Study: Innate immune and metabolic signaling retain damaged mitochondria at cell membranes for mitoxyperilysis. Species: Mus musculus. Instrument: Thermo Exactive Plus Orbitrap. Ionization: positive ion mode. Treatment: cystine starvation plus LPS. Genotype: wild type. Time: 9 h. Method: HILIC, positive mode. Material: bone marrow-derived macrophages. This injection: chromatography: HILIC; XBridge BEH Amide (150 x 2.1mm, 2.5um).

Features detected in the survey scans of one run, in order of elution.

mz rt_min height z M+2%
483.6452 4.72 1.8e6 3 -
363.2364 4.72 1.0e6 - -
362.9854 4.72 9.3e5 - -
83.0495 4.72 8.2e5 - -
724.9632 4.72 8.2e5 2 -
68.0324 4.72 5.5e5 - -
71.0365 4.72 5.2e5 - -
531.6597 4.72 2.9e5 - -
290.5897 4.72 2.8e5 - -
175.1326 4.76 2.8e6 - -
128.1067 4.76 2.2e6 - -
331.2078 4.76 1.6e6 - -
330.2263 4.76 1.5e6 - -
326.2525 4.76 1.3e6 - -
389.2524 4.76 1.1e6 3 -
512.2746 4.76 1.1e6 - -
231.1346 4.76 1.0e6 - -
155.0925 4.76 9.7e5 - -
233.1741 4.76 9.3e5 - -
219.1352 4.76 9.2e5 - -
583.3753 4.76 8.2e5 2 -
425.2996 4.76 7.1e5 - -
194.1389 4.76 7.0e5 - -
302.1951 4.76 6.0e5 - -
152.1009 4.76 5.9e5 - -
86.0711 4.76 5.9e5 - -
270.1451 4.76 4.1e5 - -
222.1344 4.76 4.1e5 - -
296.2421 4.76 3.8e5 - -
99.0666 4.76 3.5e5 - -
191.1036 4.76 3.4e5 - -
109.0395 4.76 3.3e5 - -
260.1610 4.76 3.2e5 - -
256.1293 4.76 2.9e5 - -
220.1551 4.76 2.8e5 - -
180.0877 4.76 2.7e5 - -
184.1078 4.76 2.4e5 - -
141.1133 4.76 2.2e5 - -
473.2634 4.79 3.0e6 - -
177.1119 4.79 2.5e6 - -
413.1946 4.79 2.0e6 - -
515.2742 4.79 1.6e6 - -
135.1013 4.79 1.5e6 - -
437.1921 4.79 1.4e6 - -
554.2843 4.79 9.9e5 - -
199.0938 4.79 9.8e5 - -
383.1840 4.79 9.2e5 - -
295.1944 4.79 8.5e5 - -
295.1165 4.79 8.3e5 - -
460.2683 4.79 8.2e5 - -
397.1997 4.79 7.7e5 - -
397.3047 4.79 7.3e5 - -
504.5746 4.79 4.3e5 - -
358.2575 4.83 2.3e6 - -
138.0912 4.83 1.3e6 - -
292.1820 4.83 9.7e5 - -
111.0915 4.87 2.9e6 - -
153.1132 4.87 2.6e6 - -
73.0759 4.87 2.3e6 - -
139.0976 4.87 2.1e6 - -
192.1240 4.87 2.0e6 - -
150.1024 4.87 1.8e6 - -
128.1180 4.87 1.7e6 - -
99.0915 4.87 1.5e6 - -
169.1081 4.87 1.4e6 - -
167.1288 4.87 1.3e6 - -
204.1240 4.87 1.2e6 - -
114.1024 4.87 1.1e6 - -
243.1345 4.87 1.1e6 - -
140.1180 4.87 1.0e6 - -
217.1191 4.87 9.9e5 - -
206.1396 4.87 9.3e5 - -
127.0976 4.87 7.9e5 - -
208.1188 4.87 7.2e5 - -
180.1241 4.87 7.1e5 - -
152.1180 4.87 6.5e5 - -
124.1229 4.87 5.7e5 - -
164.1180 4.87 5.4e5 - -
229.1191 4.87 5.3e5 - -
245.1501 4.87 5.1e5 - -
216.1234 4.87 4.8e5 - -
183.1238 4.87 3.7e5 - -
156.1129 4.87 3.3e5 - -
170.0921 4.87 3.2e5 - -
113.1071 4.87 3.1e5 - -
68.0367 4.87 2.6e5 - -
180.1128 4.87 2.3e5 - -
360.2368 4.91 2.5e6 - -
431.2052 4.91 1.1e6 - -
193.1082 4.91 4.7e5 - -
247.1658 4.91 2.7e5 - -
137.0901 4.91 2.6e5 - -
211.1186 4.91 2.6e5 - -
150.0660 4.91 2.4e5 - -
420.3176 4.91 2.4e5 - -
170.1537 4.94 2.9e6 - -
300.1796 4.94 2.8e6 - -
441.7866 4.94 2.2e6 - -
169.1459 4.94 1.7e6 - -
294.8599 4.94 1.4e6 - -
314.1952 4.94 1.3e6 - -
113.0832 4.94 1.1e6 - -
147.0789 4.94 7.2e5 - -
181.1332 4.94 6.9e5 - -
66.0339 4.94 5.4e5 - -
184.1693 4.94 5.1e5 - -
120.0555 4.98 2.1e6 - -
109.1011 4.98 2.0e6 - -
181.1081 4.98 2.0e6 - -
124.1244 4.98 1.7e6 - -
123.1166 4.98 1.3e6 - -
136.1119 4.98 1.2e6 - -
321.2749 4.98 1.2e6 - -
220.1188 4.98 7.7e5 - -
84.0806 4.98 6.9e5 - -
215.1385 4.98 6.7e5 - -
168.0895 4.98 4.6e5 - -
102.0910 4.98 4.2e5 - -
540.6967 4.98 3.6e5 - -
227.1692 4.98 3.6e5 - -
187.1260 4.98 3.3e5 - -
405.5228 4.98 3.2e5 - -
463.7999 4.98 2.9e5 - -
125.0856 4.98 2.9e5 - -
193.1384 4.98 2.7e5 - -
98.0599 4.98 2.6e5 - -
99.0507 4.98 2.6e5 - -
129.1020 4.98 2.5e5 - -
168.0958 5.02 2.5e6 - -
111.0790 5.02 2.2e6 - -
272.2576 5.02 2.2e6 - -
635.3645 5.02 2.1e6 - -
358.2576 5.02 2.0e6 - -
199.1802 5.02 1.7e6 - -
243.1696 5.02 1.3e6 - -
298.2730 5.02 1.1e6 - -
108.0680 5.02 1.0e6 - -
270.2419 5.02 9.8e5 - -
93.0446 5.02 9.6e5 - -
372.2185 5.02 7.8e5 - -
79.0290 5.02 7.7e5 - -
322.2107 5.02 6.8e5 - -
299.2934 5.02 5.8e5 - -
166.0608 5.02 5.1e5 - -
257.1891 5.02 4.8e5 - -
140.0772 5.02 4.6e5 - -
169.0717 5.02 2.4e5 - -
150.0979 5.02 2.2e5 - -
271.1532 5.06 1.9e6 - -
113.0595 5.06 1.5e6 - -
324.2005 5.06 1.4e6 - -
108.0806 5.06 9.8e5 - -
540.0279 5.06 5.8e5 3 -
125.0955 5.06 5.8e5 - -
119.0814 5.06 5.2e5 - -
445.9690 5.06 4.7e5 - -
405.2722 5.06 4.3e5 - -
72.0807 5.06 4.1e5 - -
271.2048 5.06 2.6e5 - -
460.2528 5.09 2.4e6 - -
140.0578 5.09 1.3e6 - -
175.0976 5.09 1.0e6 - -
219.1585 5.09 9.0e5 - -
317.1924 5.09 8.9e5 - -
189.1131 5.09 7.9e5 - -
230.2108 5.09 7.6e5 - -
312.2371 5.09 6.8e5 - -
152.0929 5.09 6.7e5 - -
216.1239 5.09 5.9e5 - -
258.1453 5.09 4.3e5 - -
123.0913 5.09 4.0e5 - -
257.1501 5.09 2.9e5 - -
191.0924 5.09 2.8e5 - -
127.0500 5.09 2.8e5 - -
191.1117 5.09 2.6e5 - -
234.1343 5.09 2.5e5 - -
223.1182 5.09 2.4e5 - -
125.0343 5.09 2.2e5 - -
87.0803 5.13 2.3e6 - -
152.0452 5.13 2.2e6 - -
124.0505 5.13 1.3e6 - -
121.0634 5.13 1.3e6 - -
229.1540 5.13 1.0e6 - -
83.0495 5.13 8.6e5 - -
162.0853 5.13 7.0e5 - -
265.2517 5.13 7.0e5 - -
295.2621 5.13 6.8e5 - -
95.0238 5.13 6.2e5 - -
153.0894 5.13 5.9e5 - -
126.0934 5.13 5.8e5 - -
177.1024 5.13 4.2e5 - -
92.0367 5.13 3.6e5 - -
83.0364 5.13 3.0e5 - -
122.0586 5.13 2.2e5 - -
127.0864 5.17 2.8e6 - -
172.1329 5.17 2.0e6 - -
102.0911 5.17 1.1e6 - -
312.2886 5.17 9.0e5 - -
456.7922 5.17 3.8e5 - -
128.1068 5.20 2.8e6 - -
101.0596 5.20 2.6e6 - -
99.0803 5.20 2.4e6 - -
135.1013 5.20 2.2e6 - -
113.0960 5.20 9.5e5 - -
197.1533 5.20 8.7e5 - -
111.0803 5.24 3.0e6 - -
123.1166 5.24 3.0e6 - -
109.1011 5.24 3.0e6 - -
181.1220 5.24 2.9e6 - -
136.0735 5.24 2.8e6 - -
360.2369 5.24 2.7e6 1 -
197.1646 5.24 2.7e6 - -
179.1064 5.24 2.7e6 - -
139.1116 5.24 2.6e6 - -
95.0854 5.24 2.6e6 - -
118.0861 5.24 2.6e6 - -
211.1325 5.24 2.6e6 - -
100.0755 5.24 2.5e6 - -
151.1116 5.24 2.0e6 - -
124.0762 5.24 2.0e6 - -
125.0959 5.24 2.0e6 - -
153.0908 5.24 2.0e6 - -
131.0701 5.24 2.0e6 - -
130.0861 5.24 1.8e6 - -
139.0751 5.24 1.8e6 - -
171.1013 5.24 1.7e6 - -
385.2726 5.24 1.7e6 - -
177.1272 5.24 1.6e6 - -
138.1276 5.24 1.6e6 - -
84.0443 5.24 1.5e6 - -
193.1220 5.24 1.5e6 - -
135.1166 5.24 1.5e6 - -
213.1481 5.24 1.4e6 - -
170.1173 5.24 1.4e6 - -
151.0751 5.24 1.3e6 - -
269.1740 5.24 1.1e6 - -
149.0231 5.24 1.1e6 - -
152.1068 5.24 1.1e6 - -
167.1064 5.24 1.1e6 - -
205.1215 5.24 1.1e6 - -
211.1438 5.24 9.0e5 - -
269.1376 5.24 8.5e5 - -
144.1017 5.24 7.9e5 - -
127.1115 5.24 7.5e5 - -
346.2212 5.24 7.0e5 - -
209.1511 5.28 3.1e6 - -
116.0817 5.28 2.7e6 - -
107.0854 5.28 2.0e6 - -
415.2102 5.28 1.8e6 1 -
284.2053 5.28 1.2e6 - -
83.0490 5.28 1.0e6 - -
170.1285 5.28 9.2e5 - -
74.0963 5.28 7.4e5 - -
88.0504 5.28 6.1e5 - -
887.5612 5.31 2.9e6 1 15
782.5659 5.31 2.7e6 1 -
885.5450 5.31 1.6e6 - -
349.1823 5.31 1.6e6 - -
629.5487 5.31 1.5e6 1 -
353.1153 5.31 1.2e6 - -
750.5398 5.31 1.1e6 1 -
768.5868 5.31 8.8e5 1 -
130.1589 5.31 7.8e5 - -
780.5500 5.31 7.7e5 1 -
807.5698 5.31 6.7e5 - -
136.0616 5.31 6.5e5 - -
772.6184 5.31 5.2e5 - -
653.5487 5.31 4.4e5 - -
121.9661 5.31 4.2e5 - -
127.0612 5.31 3.4e5 - -
382.3667 5.31 3.3e5 - -
180.1591 5.35 2.0e6 - -
746.6035 5.35 2.0e6 1 9
784.5824 5.35 1.9e6 1 -
599.5021 5.35 1.4e6 1 -
718.5718 5.35 1.3e6 1 -
724.5248 5.35 1.2e6 1 -
744.5878 5.35 8.9e5 1 -
603.5336 5.35 8.8e5 1 -
756.5502 5.35 8.0e5 - -
157.0970 5.35 6.4e5 - -
184.0730 5.35 6.1e5 - -
129.1021 5.35 5.5e5 - -
601.5184 5.35 5.2e5 1 -
171.1126 5.35 4.8e5 - -
754.5333 5.35 4.7e5 - -
859.5289 5.35 3.5e5 - -
184.1442 5.35 2.9e5 - -
716.5559 5.35 2.8e5 - -
753.5589 5.35 2.4e5 - -
476.3056 5.39 2.3e6 1 -
730.5356 5.39 1.5e6 1 -
746.5676 5.39 9.8e5 1 -
768.5502 5.39 3.8e5 1 -
198.1598 5.39 2.4e5 - -
838.5560 5.39 2.1e5 - -
734.5680 5.43 2.7e6 1 14
520.3320 5.43 1.3e6 1 -
704.5197 5.43 1.1e6 1 -
80.0493 5.43 1.0e6 - -
79.0413 5.43 9.2e5 - -
744.5515 5.43 6.5e5 1 -
564.3573 5.43 6.0e5 - -
720.5517 5.43 5.6e5 1 -
718.5358 5.43 5.1e5 1 -
537.2588 5.43 5.0e5 1 -
836.5392 5.43 4.0e5 1 -
254.2220 5.43 3.6e5 - -
790.5556 5.43 3.5e5 - -
812.5405 5.43 3.1e5 - -
78.0336 5.43 3.1e5 - -
788.5401 5.43 3.0e5 1 -
720.5891 5.43 2.7e5 - -
119.0603 5.43 2.6e5 - -
692.5561 5.43 2.6e5 1 -
766.5344 5.43 2.4e5 - -
728.5565 5.43 2.3e5 - -
700.5247 5.43 2.2e5 - -
706.5353 5.47 2.8e6 1 8
702.5405 5.47 6.3e5 1 -
104.9922 5.47 3.1e5 - -
255.1919 5.47 2.5e5 - -
213.1957 5.47 2.2e5 - -
128.0704 5.51 8.6e5 - -
123.0908 5.51 6.5e5 - -
145.0969 5.51 5.2e5 - -
123.0187 5.51 3.7e5 - -
167.0791 5.51 3.0e5 - -
157.1333 5.51 2.7e5 - -
223.0820 5.51 2.4e5 - -
608.3836 5.51 2.2e5 - -
291.1460 5.55 5.7e5 - -
230.1030 5.55 3.0e5 - -
105.9536 5.55 2.7e5 - -
138.0911 5.59 1.0e6 - -
80.9477 5.59 2.2e5 - -
156.1894 5.70 9.4e5 - -
86.0837 5.70 6.1e5 - -
139.1115 5.70 5.4e5 - -
156.1585 5.70 3.4e5 - -
157.1352 5.74 1.8e6 1 -
83.0489 5.74 1.4e6 - -
140.1067 5.74 8.9e5 - -
114.0548 5.74 3.0e5 - -
170.1173 5.74 2.7e5 - -
156.0867 5.78 6.4e5 - -
72.0681 5.82 1.7e6 - -
124.0762 5.86 1.2e6 - -
72.0443 5.86 6.6e5 - -
168.0885 5.86 2.4e5 - -
102.0660 5.89 1.2e6 - -
114.1024 5.89 8.2e5 - -
128.1179 5.89 8.2e5 - -
164.0427 5.89 5.4e5 - -
86.0711 5.89 4.7e5 - -
124.1227 5.89 4.5e5 - -
123.1146 5.89 2.7e5 - -
300.1792 5.89 2.4e5 - -
199.1563 5.93 9.9e5 2 -
158.1536 5.93 6.7e5 - -
218.1395 5.93 5.8e5 - -
123.0663 5.93 5.1e5 - -
162.1023 5.93 3.9e5 - -
203.1287 5.93 3.0e5 - -
232.1186 5.93 2.5e5 - -
126.0771 5.93 2.4e5 - -
297.1557 5.93 2.2e5 - -
221.1503 5.93 2.2e5 - -
255.1735 5.93 2.1e5 - -
187.0975 5.93 2.1e5 - -
130.9663 5.93 2.1e5 - -
286.1763 5.93 2.1e5 - -
385.2723 5.97 4.5e5 - -
256.8495 5.97 3.7e5 - -
214.1082 5.97 2.7e5 - -
611.1814 5.97 2.3e5 - -
73.0759 6.01 1.8e6 - -
69.0447 6.01 1.1e6 - -
96.0555 6.01 1.1e6 - -
125.0707 6.01 9.1e5 - -
183.1488 6.01 3.4e5 - -
230.1393 6.01 3.0e5 - -
193.1274 6.01 2.3e5 - -
125.0343 6.01 2.2e5 - -
100.0629 6.04 2.8e6 - -
124.0504 6.04 1.2e6 - -
108.0554 6.04 7.6e5 - -
111.0187 6.04 2.4e5 - -
82.0718 6.04 2.3e5 - -
168.0958 6.08 2.4e6 1 -
180.0957 6.08 8.6e5 - -
610.1814 6.08 5.0e5 - -
238.1543 6.08 3.8e5 - -
384.7706 6.12 9.0e5 - -
83.0494 6.12 8.4e5 - -
162.0852 6.12 8.2e5 - -
295.2620 6.12 6.4e5 1 -
168.0894 6.12 4.9e5 - -
123.0435 6.12 2.7e5 - -
247.2412 6.12 2.6e5 - -
